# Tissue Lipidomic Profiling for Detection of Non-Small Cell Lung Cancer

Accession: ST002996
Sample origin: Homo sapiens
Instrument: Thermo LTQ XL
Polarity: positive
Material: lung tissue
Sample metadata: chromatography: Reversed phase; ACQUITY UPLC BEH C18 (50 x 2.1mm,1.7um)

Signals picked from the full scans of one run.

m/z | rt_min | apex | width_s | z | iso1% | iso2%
574.5551 | 10.50 | 3.8e6 | 35 | - | - | -
655.5655 | 10.50 | 1.3e6 | 34 | - | - | -
149.0232 | 10.50 | 7.7e5 | 15 | - | - | -
618.5815 | 10.52 | 3.8e6 | 36 | 1 | 62 | -
203.1651 | 10.52 | 9.3e5 | 38 | - | - | -
743.5427 | 10.52 | 6.5e5 | 13 | - | - | -
793.6286 | 10.54 | 9.9e5 | 7 | - | - | -
801.6503 | 10.54 | 7.5e5 | 12 | - | - | -
727.5433 | 10.54 | 7.4e5 | 13 | - | - | -
652.5503 | 10.54 | 7.3e5 | 10 | - | - | -
638.5681 | 10.54 | 7.2e5 | 7 | - | - | -
592.5657 | 10.56 | 5.8e6 | 36 | - | - | -
810.6813 | 10.56 | 1.8e6 | 34 | - | - | -
686.5721 | 10.56 | 9.5e5 | 15 | - | - | -
723.5977 | 10.56 | 8.5e5 | 48 | - | - | -
735.6067 | 10.58 | 5.3e6 | 35 | 1 | 30 | -
970.7180 | 10.58 | 5.3e6 | 24 | 1 | 59 | 34
846.6698 | 10.58 | 2.3e6 | 48 | - | - | -
766.5380 | 10.58 | 9.9e5 | 7 | - | - | -
661.5584 | 10.58 | 9.6e5 | 41 | - | - | -
869.6094 | 10.58 | 9.0e5 | 23 | - | - | -
640.5865 | 10.58 | 8.8e5 | 10 | - | - | -
763.1749 | 10.58 | 8.4e5 | 13 | - | - | -
627.5340 | 10.60 | 2.4e6 | 49 | - | - | -
890.6622 | 10.60 | 2.0e6 | 21 | - | - | -
692.5223 | 10.60 | 9.6e5 | 42 | - | - | -
820.6531 | 10.60 | 9.4e5 | 34 | - | - | -
551.5033 | 10.60 | 6.4e5 | 9 | - | - | -
799.6386 | 10.62 | 7.6e6 | 47 | - | - | -
788.0027 | 10.62 | 1.5e6 | 23 | - | - | -
601.5746 | 10.62 | 1.4e6 | 27 | - | - | -
784.6641 | 10.62 | 1.1e6 | 27 | - | - | -
762.0228 | 10.62 | 7.8e5 | 13 | - | - | -
815.5647 | 10.64 | 1.4e6 | 23 | - | - | -
707.5414 | 10.64 | 1.0e6 | 36 | - | - | -
838.5589 | 10.64 | 1.0e6 | 12 | - | - | -
812.3063 | 10.64 | 8.0e5 | 16 | - | - | -
891.6664 | 10.66 | 1.4e6 | 29 | - | - | -
749.5311 | 10.66 | 1.0e6 | 20 | - | - | -
264.2682 | 10.66 | 8.0e5 | 15 | - | - | -
